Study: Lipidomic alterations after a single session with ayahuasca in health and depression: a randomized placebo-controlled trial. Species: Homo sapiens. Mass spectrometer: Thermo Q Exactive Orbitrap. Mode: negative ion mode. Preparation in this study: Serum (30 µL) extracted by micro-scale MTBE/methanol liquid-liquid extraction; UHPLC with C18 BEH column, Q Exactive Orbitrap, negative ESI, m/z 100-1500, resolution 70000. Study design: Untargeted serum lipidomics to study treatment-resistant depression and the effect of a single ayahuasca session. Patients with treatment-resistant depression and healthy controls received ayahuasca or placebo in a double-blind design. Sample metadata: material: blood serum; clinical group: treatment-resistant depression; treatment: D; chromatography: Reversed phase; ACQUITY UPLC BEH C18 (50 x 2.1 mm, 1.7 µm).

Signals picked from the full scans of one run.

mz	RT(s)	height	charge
182.9886	390	8.1e4	-
300.2625	390	7.9e4	-
275.0263	390	7.5e4	-
217.0174	391	1.1e5	-
141.0243	391	1.1e5	-
492.2465	391	8.4e4	-
457.9982	391	6.6e4	-
331.1763	392	7.1e4	-
512.8386	392	6.8e4	-
131.0713	392	1.0e5	-
136.8630	392	7.9e4	-
259.1553	392	7.0e4	-
189.9796	393	7.6e4	-
343.1760	393	7.6e4	-
111.0200	393	6.8e4	-
838.5599	394	1.2e5	-
814.5602	394	6.8e4	-
146.9597	395	1.3e5	-
217.1080	395	7.5e4	-
424.8562	395	7.3e4	-
364.8890	395	4.3e5	-
230.0280	395	9.7e4	-
301.1292	395	8.5e4	-
285.2073	395	8.2e4	-
580.3617	395	6.8e4	-
225.1133	396	7.6e4	-
479.3227	396	7.4e4	-
311.2956	396	7.0e4	-
274.9618	398	8.4e4	-
127.9965	398	7.1e4	-
243.1601	399	8.2e4	-
334.8966	400	1.9e5	-
149.0094	400	9.1e4	-
568.2257	400	6.7e4	-
217.0132	401	2.6e5	-
217.1081	401	8.0e4	-
183.0330	401	7.1e4	-
226.1449	401	6.7e4	-
172.1059	401	8.2e4	-
141.0111	402	2.4e5	-
508.8128	402	6.8e4	-
171.0200	403	9.9e4	-
176.9810	403	8.9e4	-
213.1134	403	8.5e4	-
217.0207	403	7.0e4	-
216.9888	404	1.3e5	-
391.3156	404	8.3e4	-
378.9850	404	8.1e4	-
287.9114	405	2.4e5	-
329.1605	405	9.3e4	-
255.1238	405	8.7e4	-
319.0339	405	7.4e4	-
209.0044	406	9.4e4	-
591.2796	406	7.6e4	-
146.9599	406	1.3e5	-
295.9202	407	1.3e5	-
407.2823	407	8.0e4	-
424.8563	407	6.9e4	-
141.0626	408	1.0e5	-
217.0905	408	9.9e4	-
375.1661	408	8.0e4	-
127.0764	408	7.5e4	-
229.0447	408	6.9e4	-
469.3115	409	8.8e4	-
113.0245	409	6.8e4	-
242.1761	409	2.2e5	-
490.8725	409	7.7e4	-
197.9631	410	2.0e5	-
141.0124	410	1.3e5	-
356.9769	410	8.2e4	-
184.0979	410	6.8e4	-
396.1458	411	6.7e4	-
248.0799	412	1.2e5	-
316.9243	412	7.7e4	-
159.1026	412	1.1e5	-
229.1442	412	9.5e4	-
157.9941	412	6.6e4	-
130.9922	413	1.7e5	-
547.3114	413	1.0e5	-
415.2335	413	9.1e4	-
227.0924	413	8.2e4	-
543.2295	413	6.6e4	-
286.9507	414	6.8e4	-
465.3349	414	1.2e5	-
319.0337	414	8.0e4	-
218.9633	414	7.4e4	-
366.8858	415	2.0e5	-
216.9188	415	1.3e5	-
187.1339	415	7.9e4	-
406.9362	415	7.7e4	-
282.2520	416	8.1e4	-
161.0455	416	7.8e4	-
131.0614	416	7.4e4	-
508.8129	416	6.6e4	-
139.0070	417	8.1e4	-
127.9965	417	7.1e4	-
259.1553	417	7.0e4	-
274.9621	417	1.1e5	-
408.8697	417	9.3e4	-
412.9505	417	8.2e4	-
253.1444	417	7.9e4	-
300.2627	417	7.4e4	-
479.3229	417	6.8e4	-
217.0171	418	1.2e5	-
209.0042	418	7.1e4	-
328.9589	419	2.5e5	-
141.0113	419	2.4e5	-
369.3010	419	7.7e4	-
139.0230	419	7.2e4	-
147.0134	419	6.6e4	-
508.3565	420	7.6e4	-
636.3492	420	3.4e5	-
183.0047	421	7.2e4	-
316.9250	421	6.8e4	-
355.9777	422	3.4e5	-
540.3278	422	1.9e5	-
480.3094	422	9.6e4	-
149.0093	422	7.7e4	-
513.3037	422	7.0e4	-
817.5789	422	6.9e4	-
183.0330	423	7.2e4	-
169.0170	423	7.0e4	-
637.3524	423	1.1e5	-
407.2654	423	8.5e4	-
530.3014	423	8.2e4	-
364.9281	424	9.2e4	-
712.3357	424	8.0e4	-
393.2777	425	3.5e5	1
403.3067	425	1.5e5	-
378.9850	425	8.0e4	-
171.0663	425	7.4e4	-
522.2385	425	7.3e4	-
298.1561	425	7.2e4	-
465.3516	425	7.0e4	-
171.0200	426	1.0e5	-
175.0975	426	9.8e4	-
569.2223	426	8.9e4	-
442.8665	426	8.3e4	-
225.1133	426	8.0e4	-
145.0870	426	9.7e4	-
347.8781	426	8.8e4	-
424.8563	426	8.2e4	-
271.1188	426	8.0e4	-
301.0777	426	7.3e4	-
233.9785	427	8.6e4	-
237.9504	427	8.1e4	-
153.0920	427	7.1e4	-
301.1293	427	7.1e4	-
217.0135	428	2.5e5	-
435.8608	428	8.0e4	-
123.0564	429	7.6e4	-
216.9944	430	2.5e5	-
311.2956	430	6.8e4	-
213.1134	431	8.4e4	-
139.0764	431	6.9e4	-
167.0713	431	6.6e4	-
217.0126	432	2.3e5	-
408.8698	432	1.1e5	-
391.3058	432	8.1e4	-
315.1813	432	6.6e4	-
146.9609	432	1.0e5	-
336.9519	432	7.7e4	-
111.0200	432	7.6e4	-
572.8053	432	7.5e4	-
136.8630	433	7.3e4	-
259.1552	433	7.0e4	-
465.2797	434	1.3e5	-
142.0120	434	8.8e4	-
257.1031	434	8.6e4	-
371.1702	434	7.4e4	-
188.9717	434	7.2e4	-
494.8277	434	6.9e4	-
142.9097	434	8.3e4	-
591.2798	434	7.6e4	-
239.0942	434	7.4e4	-
290.9059	434	6.9e4	-
227.1290	435	9.8e4	-
141.0111	436	2.3e5	-
141.0629	436	7.8e4	-
543.2295	437	7.7e4	-
391.3159	437	7.5e4	-
469.3118	437	7.2e4	-
217.0893	439	1.2e5	-
165.0407	439	9.3e4	-
387.2026	439	8.5e4	-
325.3113	440	7.2e4	-
406.9362	440	7.1e4	-
249.1495	440	6.7e4	-
403.1973	441	7.6e4	-
230.0281	441	6.7e4	-
418.9127	442	8.3e4	-
217.0170	443	1.2e5	-
253.1445	443	8.0e4	-
522.2382	443	7.1e4	-
217.1080	443	1.1e5	-
257.2396	443	8.3e4	-
532.9817	444	8.8e4	-
372.8654	444	8.1e4	-
140.9863	444	8.1e4	-
301.0106	444	7.9e4	-
172.1060	444	7.8e4	-
157.9941	444	7.6e4	-
215.1652	445	7.2e4	-
251.1484	446	6.9e4	-
201.0768	446	1.1e5	-
287.1141	447	9.2e4	-
136.0165	447	6.7e4	-
250.9814	448	4.1e5	-
490.2497	448	4.0e5	-
689.5574	448	3.8e5	-
471.2806	448	3.4e5	-
513.3023	448	3.0e5	1
132.8678	448	2.5e5	-
531.2837	448	1.9e5	-
134.8651	448	1.8e5	-
620.2969	448	1.8e5	-
465.2796	448	1.6e5	-
641.5725	448	1.4e5	-
173.0454	448	1.2e5	-
104.3319	448	1.2e5	-
423.3844	448	9.9e4	-
345.1555	448	8.9e4	-
305.1607	448	8.5e4	-
183.0331	448	8.4e4	-
471.2636	448	8.1e4	-
430.9911	448	7.9e4	-
542.3006	448	7.7e4	-
141.0112	448	2.7e5	-
141.0225	448	2.4e5	-
496.3134	448	2.1e5	1
417.0953	448	1.8e5	-
126.9871	448	1.1e5	-
100.9336	448	1.0e5	-
375.1661	448	9.2e4	-
639.2645	448	9.0e4	-
153.0920	448	8.4e4	-
316.9246	448	8.3e4	-
163.0764	448	8.0e4	-
510.3284	449	1.6e5	1
400.3066	449	1.6e5	-
157.0058	449	1.3e5	-
155.1077	449	1.2e5	-
117.0557	449	1.0e5	-
176.9808	449	9.6e4	-
159.9754	449	8.5e4	-
319.0336	449	8.2e4	-
515.2825	449	7.3e4	-
213.0154	449	7.0e4	-
433.2081	449	6.7e4	-
255.1604	449	6.6e4	-
619.3002	450	2.3e5	-
445.2571	450	1.8e5	-
243.1601	450	1.3e5	-
125.9000	450	1.1e5	-
283.1915	450	8.8e4	-
452.0724	450	8.2e4	-
194.9280	450	7.1e4	-
515.2995	451	7.4e4	-
435.8607	451	7.4e4	-
287.0449	451	7.2e4	-
445.2429	451	6.8e4	-
407.2825	451	8.7e4	-
229.1443	451	8.4e4	-
201.0305	451	8.1e4	-
141.0220	452	2.3e5	-
236.9530	452	8.9e4	-
216.9877	452	8.6e4	-
171.0663	452	8.3e4	-
141.0123	453	1.5e5	-
336.8937	453	8.3e4	-
226.1450	453	7.9e4	-
175.0975	454	9.1e4	-
209.0043	454	8.9e4	-
289.1294	454	7.1e4	-
146.9597	454	1.2e5	-
140.9128	454	9.2e4	-
442.8668	454	9.1e4	-
157.9941	454	8.7e4	-
224.0232	454	8.5e4	-
569.2217	454	7.9e4	-
136.8629	454	7.9e4	-
385.9705	455	9.5e4	-
190.8945	456	1.2e5	-
217.0178	456	9.5e4	-
234.9757	456	9.4e4	-
276.9312	456	7.7e4	-
257.1760	457	7.6e4	-
113.0244	457	7.0e4	-
111.0200	457	6.9e4	-
125.0431	457	9.1e4	-
146.9720	458	1.4e5	-
225.1131	458	8.7e4	-
216.9185	459	1.1e5	-
256.9581	459	7.5e4	-
299.1863	459	6.7e4	-
211.9313	460	8.9e4	-
142.9097	460	8.3e4	-
140.9862	460	7.1e4	-
361.1869	460	7.7e4	-
364.9281	460	7.5e4	-
127.9966	460	7.3e4	-
146.9709	461	9.2e4	-
513.3030	462	7.2e4	-
356.9768	462	7.0e4	-
209.9689	462	4.0e5	-
336.9520	462	6.7e4	-
146.9601	465	1.1e5	-
365.8885	465	9.0e4	-
223.0282	465	8.4e4	-
294.1792	465	7.9e4	-
572.8043	465	7.9e4	-
406.9362	465	7.6e4	-
117.0557	465	7.1e4	-
469.8849	465	1.1e5	-
217.0901	466	8.3e4	-
142.0120	466	7.0e4	-
141.0626	468	9.2e4	-
333.1555	468	8.3e4	-
225.1132	468	7.6e4	-
253.1443	468	7.3e4	-
149.0607	468	7.6e4	-
376.8913	468	7.2e4	-
149.0094	469	7.9e4	-
345.1555	469	7.5e4	-
239.0957	469	7.4e4	-
301.1293	470	7.2e4	-
475.2536	470	7.1e4	-
139.0230	470	6.9e4	-
470.2603	471	1.2e5	-
433.9553	471	9.1e4	-
209.0042	471	7.6e4	-
430.8352	471	1.1e5	-
187.1339	471	9.9e4	-
372.8654	471	8.6e4	-
334.9927	471	8.3e4	-
378.0589	471	7.5e4	-
347.1709	471	7.4e4	-
377.0034	472	9.5e4	-
285.2073	472	9.4e4	-
314.8736	472	8.5e4	-
131.0614	472	8.1e4	-
163.0765	472	7.5e4	-
396.1459	472	7.2e4	-
213.1134	472	7.0e4	-
396.9832	472	6.9e4	-
249.1497	473	1.0e5	-
549.2592	473	9.4e4	-
255.1238	473	8.0e4	-
236.9529	473	8.0e4	-
445.2426	473	7.4e4	-
209.0670	473	6.8e4	-
141.0624	474	1.1e5	-
129.0193	474	1.1e5	-
331.1761	474	8.1e4	-
123.0564	474	7.8e4	-
330.9560	474	1.2e5	-
146.9602	474	9.3e4	-
410.1623	474	7.3e4	-
580.3622	475	1.3e5	-
186.1135	475	1.3e5	-
352.9489	476	1.2e5	-
241.1445	476	1.0e5	-
375.1662	476	8.9e4	-
145.0870	476	8.6e4	-
381.0323	476	7.8e4	-
624.2358	476	1.9e5	-
221.0666	476	1.2e5	-
345.1555	476	1.1e5	-
511.3295	476	1.0e5	-
403.2333	476	9.2e4	-
256.9460	476	9.2e4	-
116.9285	476	8.8e4	-
227.0925	476	7.5e4	-
465.5797	477	1.3e5	-
452.0733	477	1.3e5	-
259.1188	477	1.1e5	-
122.0328	477	8.5e4	-
343.1395	477	7.3e4	-
165.0408	478	1.3e5	-
369.3011	478	1.2e5	-
512.8381	478	9.6e4	-
568.2261	479	1.1e5	-
182.9886	479	9.6e4	-
457.2449	479	7.9e4	-
317.1965	479	6.6e4	-
229.1079	479	1.0e5	-
415.2335	479	9.5e4	-
435.8612	479	6.8e4	-
434.9323	480	9.8e4	-
300.0810	481	1.2e5	-
569.2225	481	1.2e5	-
169.0170	481	1.2e5	-
305.1605	481	9.0e4	-
588.3071	481	9.0e4	-
112.0016	482	1.4e5	-
271.2282	482	1.3e5	-
375.1660	482	9.9e4	-
141.0247	482	9.6e4	-
187.1341	482	8.1e4	-
169.1234	482	7.8e4	-
